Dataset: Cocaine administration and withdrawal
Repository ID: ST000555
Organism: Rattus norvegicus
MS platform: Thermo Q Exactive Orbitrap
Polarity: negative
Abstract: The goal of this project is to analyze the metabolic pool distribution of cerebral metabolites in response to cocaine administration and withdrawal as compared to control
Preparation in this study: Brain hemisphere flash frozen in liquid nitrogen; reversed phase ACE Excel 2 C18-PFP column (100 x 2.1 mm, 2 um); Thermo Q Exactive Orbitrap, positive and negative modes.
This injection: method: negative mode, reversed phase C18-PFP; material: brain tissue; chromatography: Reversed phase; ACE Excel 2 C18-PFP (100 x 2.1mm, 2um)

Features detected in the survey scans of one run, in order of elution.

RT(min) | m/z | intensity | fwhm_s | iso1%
5.77 | 352.3 | 7.0e3 | 2 | -
5.77 | 705.7 | 6.7e3 | 5 | -
5.77 | 506.5 | 6.1e3 | 6 | -
5.77 | 751.7 | 5.7e3 | 6 | -
5.77 | 877.3 | 3.7e4 | 18 | -
5.77 | 895.8 | 2.8e4 | 6 | 91
5.77 | 393.3 | 2.5e4 | 4 | -
5.77 | 956.2 | 2.2e4 | 2 | -
5.77 | 496.4 | 2.2e4 | 2 | 44
5.77 | 918.2 | 1.9e4 | 6 | -
5.77 | 955.1 | 1.8e4 | 2 | -
5.77 | 869.0 | 1.4e4 | 5 | -
5.77 | 702.4 | 1.4e4 | 3 | 72
5.77 | 354.8 | 1.2e4 | 4 | -
5.77 | 943.8 | 1.2e4 | 2 | -
5.77 | 798.4 | 1.0e4 | 2 | -
5.77 | 675.1 | 8.7e3 | 6 | -
5.77 | 987.6 | 8.5e3 | 5 | -
5.77 | 477.6 | 8.0e3 | 6 | -
5.78 | 844.6 | 3.3e4 | 2 | -
5.78 | 917.2 | 1.8e4 | 6 | -
5.78 | 593.2 | 1.2e4 | 3 | -
5.78 | 921.8 | 8.8e3 | 3 | -
5.78 | 491.3 | 8.4e3 | 2 | -
5.78 | 197.1 | 8.3e3 | 8 | -
5.78 | 770.7 | 7.3e3 | 3 | -
5.78 | 843.4 | 6.7e3 | 9 | -
5.78 | 709.2 | 6.4e3 | 3 | -
5.78 | 948.3 | 5.7e3 | 2 | -
5.79 | 392.4 | 3.5e4 | 5 | -
5.79 | 715.7 | 1.4e4 | 5 | 70
5.79 | 687.4 | 1.4e4 | 2 | -
5.79 | 978.2 | 1.3e4 | 6 | -
5.79 | 643.5 | 1.3e4 | 4 | -
5.79 | 323.3 | 1.2e4 | 4 | -
5.79 | 972.1 | 1.1e4 | 3 | -
5.79 | 635.7 | 1.0e4 | 4 | -
5.79 | 907.9 | 1.0e4 | 2 | -
5.79 | 563.4 | 9.5e3 | 2 | -
5.79 | 961.2 | 9.4e3 | 12 | -
5.79 | 492.4 | 9.3e3 | 2 | -
5.79 | 395.4 | 8.2e3 | 2 | -
5.79 | 564.4 | 8.2e3 | 3 | -
5.79 | 920.2 | 8.0e3 | 6 | -
5.79 | 457.4 | 8.0e3 | 2 | -
5.79 | 601.6 | 6.1e3 | 8 | -
5.79 | 406.9 | 3.8e4 | 3 | 27
5.79 | 315.2 | 2.7e4 | 2 | -
5.79 | 759.0 | 2.0e4 | 6 | -
5.79 | 501.4 | 1.7e4 | 2 | 27
5.79 | 715.5 | 1.5e4 | 8 | 67
5.79 | 934.2 | 1.3e4 | 4 | -
5.79 | 285.3 | 1.2e4 | 3 | -
5.79 | 854.1 | 1.2e4 | 6 | -
5.79 | 954.8 | 1.2e4 | 5 | -
5.79 | 926.2 | 1.1e4 | 11 | -
5.79 | 642.5 | 1.0e4 | 6 | -
5.79 | 373.5 | 1.0e4 | 5 | -
5.79 | 812.5 | 9.2e3 | 2 | -
5.79 | 465.5 | 7.6e3 | 7 | -
5.79 | 804.7 | 6.5e3 | 3 | -
5.79 | 421.0 | 6.4e3 | 3 | -
5.80 | 418.4 | 3.7e4 | 2 | 21
5.80 | 956.7 | 2.3e4 | 2 | -
5.80 | 375.4 | 2.2e4 | 2 | 40
5.80 | 611.2 | 2.1e4 | 5 | -
5.80 | 637.4 | 2.1e4 | 9 | -
5.80 | 954.1 | 1.4e4 | 13 | -
5.80 | 416.5 | 9.9e3 | 4 | -
5.80 | 964.8 | 8.8e3 | 5 | -
5.80 | 786.1 | 8.7e3 | 16 | -
5.80 | 969.1 | 7.5e3 | 6 | -
5.80 | 437.4 | 7.5e3 | 10 | -
5.80 | 775.5 | 6.0e3 | 3 | -
5.81 | 867.1 | 2.2e4 | 5 | -
5.81 | 942.9 | 1.0e4 | 5 | -
5.81 | 828.7 | 1.0e4 | 5 | -
5.81 | 879.4 | 8.2e3 | 4 | -
5.81 | 986.8 | 8.2e3 | 5 | -
5.81 | 553.2 | 6.5e3 | 3 | -
5.81 | 679.7 | 6.0e3 | 7 | -
5.81 | 937.5 | 5.9e3 | 4 | -
5.82 | 701.6 | 2.4e4 | 5 | -
5.82 | 800.1 | 9.6e3 | 3 | -
5.82 | 688.0 | 9.6e3 | 5 | -
5.82 | 267.2 | 8.8e3 | 3 | -
5.82 | 550.4 | 7.1e3 | 3 | -
5.82 | 369.2 | 6.6e3 | 2 | -
5.82 | 910.3 | 1.6e4 | 7 | -
5.82 | 919.8 | 1.1e4 | 5 | -
5.82 | 903.9 | 1.0e4 | 3 | -
5.82 | 672.8 | 9.7e3 | 8 | -
5.82 | 611.6 | 9.4e3 | 6 | -
5.82 | 707.1 | 8.2e3 | 3 | -
5.82 | 738.8 | 7.7e3 | 2 | -
5.82 | 737.7 | 7.0e3 | 5 | -
5.82 | 593.7 | 7.0e3 | 5 | -
5.82 | 937.9 | 6.7e3 | 5 | -
5.82 | 379.4 | 5.7e3 | 5 | -
5.83 | 917.7 | 2.9e4 | 4 | -
5.83 | 394.2 | 2.7e4 | 3 | -
5.83 | 227.2 | 1.4e4 | 7 | -
5.83 | 973.8 | 1.2e4 | 3 | -
5.83 | 639.9 | 9.3e3 | 5 | -
5.83 | 651.8 | 6.4e3 | 3 | -
5.83 | 307.4 | 6.4e3 | 5 | -
5.83 | 368.5 | 6.2e3 | 4 | -
5.83 | 803.7 | 5.9e3 | 5 | -
5.84 | 259.3 | 3.6e4 | 2 | -
5.84 | 393.7 | 2.3e4 | 6 | -
5.84 | 260.3 | 1.7e4 | 2 | 17
5.84 | 951.1 | 1.6e4 | 3 | -
5.84 | 383.0 | 1.5e4 | 3 | -
5.84 | 925.0 | 1.3e4 | 4 | -
5.84 | 159.0 | 1.1e4 | 4 | -
5.84 | 658.6 | 1.1e4 | 2 | -
5.84 | 700.7 | 1.0e4 | 6 | -
5.84 | 712.8 | 9.5e3 | 3 | -
5.84 | 161.0 | 9.3e3 | 5 | -
5.84 | 988.8 | 9.1e3 | 2 | -
5.84 | 999.7 | 7.7e3 | 2 | -
5.84 | 729.4 | 7.1e3 | 3 | -
5.84 | 938.8 | 7.0e3 | 5 | -
5.84 | 683.3 | 6.8e3 | 4 | -
5.84 | 356.2 | 6.0e3 | 4 | -
5.84 | 306.3 | 6.0e3 | 2 | -
5.84 | 884.6 | 2.4e4 | 5 | -
5.84 | 810.7 | 2.2e4 | 11 | -
5.84 | 689.0 | 1.6e4 | 8 | -
5.84 | 291.2 | 1.5e4 | 3 | -
5.84 | 665.7 | 1.5e4 | 6 | -
5.84 | 921.3 | 9.6e3 | 3 | -
5.84 | 370.8 | 8.2e3 | 2 | -
5.84 | 343.5 | 8.1e3 | 2 | -
5.84 | 355.2 | 7.7e3 | 2 | -
5.84 | 741.5 | 7.1e3 | 5 | -
5.84 | 187.1 | 6.1e3 | 7 | -
5.84 | 364.6 | 6.1e3 | 6 | -
5.85 | 866.6 | 2.4e4 | 3 | -
5.85 | 443.4 | 2.0e4 | 2 | -
5.85 | 905.5 | 1.6e4 | 7 | 50
5.85 | 978.7 | 1.5e4 | 11 | -
5.85 | 909.4 | 1.2e4 | 6 | -
5.85 | 904.7 | 1.1e4 | 6 | -
5.85 | 829.6 | 1.1e4 | 7 | -
5.85 | 812.8 | 8.4e3 | 3 | 55
5.85 | 706.5 | 7.1e3 | 3 | -
5.85 | 814.7 | 6.8e3 | 4 | -
5.85 | 424.5 | 6.5e3 | 3 | -
5.86 | 373.6 | 1.1e4 | 5 | -
5.86 | 950.5 | 7.6e3 | 2 | -
5.86 | 747.8 | 6.1e3 | 3 | -
5.86 | 864.2 | 3.4e4 | 8 | -
5.86 | 924.2 | 1.7e4 | 13 | 56
5.86 | 687.5 | 1.5e4 | 3 | -
5.86 | 911.6 | 1.4e4 | 3 | -
5.86 | 972.8 | 1.4e4 | 7 | -
5.86 | 666.7 | 1.3e4 | 10 | -
5.86 | 930.1 | 1.3e4 | 8 | -
5.86 | 341.2 | 9.6e3 | 9 | 26
5.86 | 397.1 | 8.2e3 | 5 | -
5.86 | 985.8 | 7.4e3 | 14 | -
5.86 | 786.6 | 6.7e3 | 9 | -
5.87 | 958.3 | 3.7e4 | 4 | 67
5.87 | 856.4 | 2.2e4 | 5 | -
5.87 | 663.8 | 2.0e4 | 8 | -
5.87 | 929.5 | 1.8e4 | 9 | -
5.87 | 953.8 | 1.7e4 | 16 | -
5.87 | 870.5 | 1.7e4 | 3 | -
5.87 | 689.7 | 1.5e4 | 3 | -
5.87 | 791.4 | 1.3e4 | 2 | 75
5.87 | 945.8 | 1.3e4 | 10 | -
5.87 | 729.9 | 1.2e4 | 3 | -
5.87 | 893.2 | 9.9e3 | 2 | -
5.87 | 438.5 | 6.4e3 | 3 | -
5.87 | 994.1 | 6.2e3 | 3 | -
5.88 | 934.9 | 9.3e3 | 3 | -
5.88 | 668.8 | 9.3e3 | 3 | -
5.88 | 788.4 | 8.6e3 | 8 | -
5.88 | 151.0 | 6.3e3 | 5 | -
5.88 | 508.7 | 5.9e3 | 5 | -
5.89 | 756.6 | 1.4e4 | 2 | -
5.89 | 356.6 | 1.2e4 | 3 | -
5.89 | 709.1 | 9.4e3 | 3 | -
5.89 | 228.8 | 8.3e3 | 1 | -
5.89 | 855.2 | 7.9e3 | 3 | -
5.89 | 703.4 | 7.7e3 | 8 | -
5.89 | 249.2 | 7.2e3 | 11 | -
5.89 | 298.3 | 5.7e3 | 4 | -
5.89 | 991.9 | 5.7e3 | 8 | -
5.89 | 637.8 | 2.5e4 | 9 | -
5.89 | 690.6 | 1.7e4 | 9 | -
5.89 | 937.3 | 9.1e3 | 6 | -
5.89 | 257.2 | 8.0e3 | 3 | -
5.89 | 423.4 | 7.7e3 | 4 | -
5.89 | 670.8 | 6.5e3 | 3 | -
5.90 | 369.4 | 1.2e4 | 4 | -
5.90 | 907.4 | 1.2e4 | 6 | -
5.90 | 651.6 | 1.1e4 | 3 | -
5.90 | 375.3 | 1.1e4 | 5 | -
5.90 | 737.5 | 1.0e4 | 7 | -
5.90 | 980.7 | 1.0e4 | 5 | -
5.90 | 730.4 | 9.0e3 | 9 | -
5.90 | 942.7 | 8.4e3 | 7 | -
5.90 | 669.8 | 8.2e3 | 7 | -
5.90 | 765.6 | 8.0e3 | 2 | -
5.90 | 606.4 | 7.6e3 | 2 | -
5.90 | 936.0 | 7.3e3 | 2 | -
5.90 | 449.5 | 6.3e3 | 10 | -
5.91 | 917.4 | 3.0e4 | 3 | -
5.91 | 822.4 | 2.7e4 | 16 | -
5.91 | 129.0 | 2.0e4 | 17 | 11
5.91 | 638.7 | 1.9e4 | 8 | 54
5.91 | 883.1 | 1.4e4 | 6 | -
5.91 | 783.8 | 1.0e4 | 6 | -
5.91 | 921.9 | 9.7e3 | 10 | -
5.91 | 669.5 | 6.5e3 | 4 | -
5.91 | 853.4 | 6.3e3 | 3 | -
5.91 | 814.4 | 5.7e3 | 2 | -
5.91 | 284.3 | 3.2e4 | 6 | -
5.91 | 939.7 | 2.2e4 | 6 | -
5.91 | 844.5 | 2.1e4 | 3 | -
5.91 | 955.3 | 1.6e4 | 7 | -
5.91 | 979.2 | 1.5e4 | 5 | -
5.91 | 820.0 | 1.5e4 | 4 | -
5.91 | 893.8 | 1.3e4 | 2 | -
5.91 | 371.8 | 1.3e4 | 3 | -
5.91 | 953.2 | 1.3e4 | 3 | -
5.91 | 969.1 | 1.1e4 | 3 | -
5.91 | 838.4 | 9.4e3 | 3 | -
5.91 | 675.6 | 9.0e3 | 5 | -
5.91 | 466.3 | 8.8e3 | 3 | -
5.91 | 705.7 | 8.5e3 | 8 | -
5.91 | 984.1 | 8.5e3 | 5 | 80
5.91 | 520.5 | 7.9e3 | 7 | -
5.91 | 732.4 | 6.8e3 | 6 | -
5.91 | 805.5 | 6.7e3 | 5 | -
5.91 | 744.4 | 5.8e3 | 4 | -
5.92 | 918.0 | 3.6e4 | 7 | 46
5.92 | 337.4 | 2.2e4 | 3 | 36
5.92 | 884.2 | 2.0e4 | 9 | -
5.92 | 660.8 | 1.9e4 | 2 | -
5.92 | 582.3 | 1.4e4 | 2 | -
5.92 | 672.5 | 1.4e4 | 2 | -
5.92 | 785.5 | 1.1e4 | 3 | -
5.92 | 865.3 | 1.0e4 | 8 | -
5.92 | 775.7 | 7.7e3 | 6 | -
5.92 | 137.0 | 5.8e3 | 6 | -
5.93 | 596.5 | 2.0e4 | 3 | -
5.93 | 911.2 | 1.5e4 | 5 | -
5.93 | 604.7 | 1.4e4 | 7 | -
5.93 | 773.6 | 1.4e4 | 13 | -
5.93 | 989.8 | 1.2e4 | 3 | -
5.93 | 934.2 | 1.1e4 | 2 | -
5.93 | 970.6 | 1.0e4 | 5 | -
5.94 | 570.0 | 1.7e4 | 3 | -
5.94 | 556.4 | 1.5e4 | 3 | -
5.94 | 943.6 | 1.2e4 | 7 | -
5.94 | 557.4 | 1.0e4 | 4 | -
5.94 | 720.6 | 8.9e3 | 5 | -
5.94 | 880.1 | 6.3e3 | 3 | -
5.94 | 505.7 | 5.9e3 | 6 | -
5.94 | 784.9 | 1.5e4 | 8 | -
5.94 | 820.5 | 1.4e4 | 3 | -
5.94 | 959.8 | 1.3e4 | 3 | 82
5.94 | 926.7 | 1.1e4 | 3 | -
5.94 | 113.0 | 1.1e4 | 6 | -
5.94 | 269.3 | 1.0e4 | 7 | -
5.94 | 799.6 | 1.0e4 | 6 | -
5.94 | 925.4 | 9.6e3 | 2 | -
5.94 | 792.7 | 9.3e3 | 7 | -
5.94 | 986.9 | 8.6e3 | 3 | -
5.94 | 945.2 | 8.2e3 | 4 | -
5.94 | 326.4 | 8.2e3 | 2 | -
5.94 | 507.5 | 7.7e3 | 13 | -
5.94 | 478.4 | 7.4e3 | 5 | -
5.94 | 229.1 | 6.4e3 | 7 | -
5.94 | 221.1 | 6.4e3 | 3 | -
5.95 | 560.6 | 3.5e4 | 34 | -
5.95 | 282.4 | 3.1e4 | 21 | -
5.95 | 610.7 | 1.7e4 | 6 | -
5.95 | 800.6 | 1.2e4 | 2 | -
5.95 | 788.8 | 1.1e4 | 2 | -
5.95 | 783.6 | 9.1e3 | 10 | -
5.95 | 795.6 | 8.9e3 | 5 | -
5.95 | 671.7 | 8.9e3 | 2 | -
5.95 | 327.3 | 8.6e3 | 2 | -
5.95 | 843.5 | 7.3e3 | 2 | -
5.96 | 824.6 | 3.2e4 | 34 | -
5.96 | 398.4 | 1.6e4 | 4 | -
5.96 | 353.2 | 1.4e4 | 2 | -
5.96 | 692.7 | 1.3e4 | 3 | -
5.96 | 702.5 | 1.3e4 | 4 | 60
5.96 | 145.0 | 1.1e4 | 8 | -
5.96 | 666.8 | 1.1e4 | 3 | -
5.96 | 966.7 | 1.1e4 | 3 | 79
5.96 | 714.9 | 1.0e4 | 3 | -
5.96 | 426.6 | 7.6e3 | 4 | -
5.96 | 301.3 | 7.5e3 | 6 | -
5.96 | 983.2 | 7.1e3 | 3 | -
5.96 | 970.0 | 6.8e3 | 3 | -
5.96 | 158.1 | 6.0e3 | 2 | -
5.96 | 508.3 | 5.9e3 | 5 | -
5.96 | 462.3 | 5.8e3 | 3 | -
5.96 | 279.2 | 3.1e4 | 3 | -
5.96 | 894.9 | 2.8e4 | 14 | -
5.96 | 979.7 | 2.1e4 | 1 | -
5.96 | 352.5 | 1.5e4 | 5 | -
5.96 | 806.5 | 1.3e4 | 5 | -
5.96 | 396.7 | 1.3e4 | 2 | -
5.96 | 658.9 | 1.2e4 | 7 | -
5.96 | 882.2 | 1.2e4 | 12 | -
5.96 | 358.6 | 1.2e4 | 3 | -
5.96 | 635.8 | 1.0e4 | 15 | -
5.96 | 946.0 | 9.5e3 | 11 | -
5.96 | 493.6 | 8.2e3 | 5 | -
5.96 | 743.4 | 8.1e3 | 3 | -
5.96 | 768.5 | 7.5e3 | 9 | -
5.96 | 543.0 | 6.9e3 | 4 | -
5.97 | 932.9 | 3.4e4 | 12 | -
5.97 | 639.1 | 2.0e4 | 4 | -
5.97 | 798.7 | 2.0e4 | 10 | -
5.97 | 727.7 | 1.9e4 | 4 | -
5.97 | 920.1 | 1.5e4 | 18 | -
5.97 | 634.6 | 1.4e4 | 2 | -
5.97 | 555.6 | 1.3e4 | 4 | -
5.97 | 774.7 | 1.2e4 | 11 | -
5.97 | 935.0 | 1.1e4 | 3 | -
5.97 | 976.5 | 1.1e4 | 3 | 77
5.97 | 944.7 | 9.3e3 | 4 | -
5.97 | 992.0 | 8.5e3 | 3 | -
5.97 | 622.8 | 8.3e3 | 11 | -
5.97 | 706.0 | 7.4e3 | 5 | -
5.97 | 730.8 | 6.7e3 | 4 | -
5.97 | 335.3 | 6.2e3 | 8 | -
5.97 | 612.7 | 6.2e3 | 5 | -
5.98 | 638.5 | 2.3e4 | 9 | -
5.98 | 448.5 | 2.0e4 | 3 | -
5.98 | 916.2 | 1.8e4 | 7 | -
5.98 | 977.1 | 1.2e4 | 4 | -
5.98 | 950.3 | 9.9e3 | 9 | -
5.98 | 395.6 | 9.4e3 | 4 | -
5.98 | 715.9 | 7.2e3 | 6 | -
5.98 | 320.3 | 6.7e3 | 4 | -
5.98 | 433.4 | 6.5e3 | 8 | -
5.98 | 801.1 | 6.1e3 | 2 | -
5.98 | 376.4 | 3.0e4 | 2 | -
5.98 | 475.5 | 2.2e4 | 6 | -
5.98 | 912.6 | 1.7e4 | 8 | -
5.98 | 395.1 | 1.6e4 | 7 | -
5.98 | 981.5 | 1.4e4 | 6 | -
5.98 | 405.4 | 1.3e4 | 2 | -
5.98 | 731.5 | 1.2e4 | 12 | -
5.98 | 986.5 | 1.2e4 | 2 | -
5.98 | 937.8 | 1.1e4 | 2 | 84
5.98 | 973.8 | 9.7e3 | 2 | -
5.98 | 406.7 | 9.6e3 | 3 | -
5.98 | 770.9 | 9.4e3 | 3 | -
5.98 | 794.5 | 8.0e3 | 4 | -
5.98 | 751.5 | 7.7e3 | 6 | -
5.98 | 993.7 | 7.5e3 | 3 | -
5.98 | 989.3 | 6.7e3 | 3 | -
5.99 | 317.2 | 3.3e4 | 2 | 33
5.99 | 355.4 | 3.1e4 | 3 | 30
5.99 | 649.7 | 2.9e4 | 13 | -
5.99 | 419.8 | 2.2e4 | 2 | -
5.99 | 687.8 | 1.9e4 | 12 | -
5.99 | 410.3 | 1.6e4 | 2 | -
5.99 | 818.4 | 1.6e4 | 12 | -
5.99 | 299.3 | 1.4e4 | 3 | -
5.99 | 709.5 | 1.3e4 | 3 | 50
5.99 | 742.7 | 1.1e4 | 2 | 71
5.99 | 745.2 | 9.8e3 | 3 | -
5.99 | 461.5 | 9.7e3 | 3 | -
5.99 | 336.4 | 8.1e3 | 5 | -
5.99 | 652.6 | 7.6e3 | 5 | -
5.99 | 840.6 | 6.6e3 | 3 | -
6.00 | 914.2 | 2.2e4 | 4 | -
6.00 | 942.1 | 1.6e4 | 3 | 91
6.00 | 927.9 | 1.2e4 | 8 | -
6.00 | 933.9 | 1.1e4 | 9 | -
6.00 | 907.3 | 1.0e4 | 5 | -
6.00 | 881.1 | 9.9e3 | 5 | -
6.00 | 593.5 | 6.9e3 | 3 | -
6.00 | 407.4 | 6.9e3 | 2 | -
6.00 | 714.5 | 6.7e3 | 3 | -
6.00 | 782.0 | 6.3e3 | 3 | -
6.01 | 869.5 | 2.1e4 | 6 | -
6.01 | 837.4 | 1.8e4 | 18 | -
6.01 | 716.9 | 1.4e4 | 2 | -
6.01 | 661.8 | 1.4e4 | 12 | -
6.01 | 797.9 | 9.4e3 | 10 | -
6.01 | 879.1 | 9.1e3 | 3 | -
6.01 | 813.8 | 8.5e3 | 8 | -
6.01 | 733.6 | 6.3e3 | 7 | -
6.01 | 915.2 | 2.5e4 | 3 | -
6.01 | 894.2 | 2.3e4 | 5 | -
6.01 | 452.5 | 1.9e4 | 3 | 33
6.01 | 956.0 | 1.8e4 | 9 | -
6.01 | 892.1 | 1.7e4 | 8 | -
